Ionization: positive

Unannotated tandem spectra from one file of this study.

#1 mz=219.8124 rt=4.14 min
135.9454 100
163.3030 58
112.5018 54
77.5548 54
80.2864 52
158.2784 51
98.8133 47

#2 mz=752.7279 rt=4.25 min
220.6938 100
130.7094 33
81.0697 31
634.0306 30
119.4951 30
91.6940 30
318.5214 30
136.0742 28
93.8038 28
130.2597 26

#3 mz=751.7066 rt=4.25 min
176.4311 100
185.3958 99
378.3177 99
230.7033 97
74.5445 94
62.7943 93
444.5289 90
102.1729 79

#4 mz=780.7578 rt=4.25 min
74.0964 100

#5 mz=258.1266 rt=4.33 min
220.6595 100
236.6316 73
165.2907 69
95.4330 67
77.2903 67

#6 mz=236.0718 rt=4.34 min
219.0474 100
104.0706 46
236.0715 16
141.0003 15
159.0651 15

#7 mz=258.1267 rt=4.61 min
165.8943 100
80.9480 95
128.9825 90

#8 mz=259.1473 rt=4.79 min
82.9451 100
80.9481 84
119.9305 56

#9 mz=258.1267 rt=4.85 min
218.8384 100
109.1103 32
83.5738 26
152.4715 26
113.1968 26
189.6440 24
75.6416 23

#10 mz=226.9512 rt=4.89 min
90.9767 100
158.9640 15
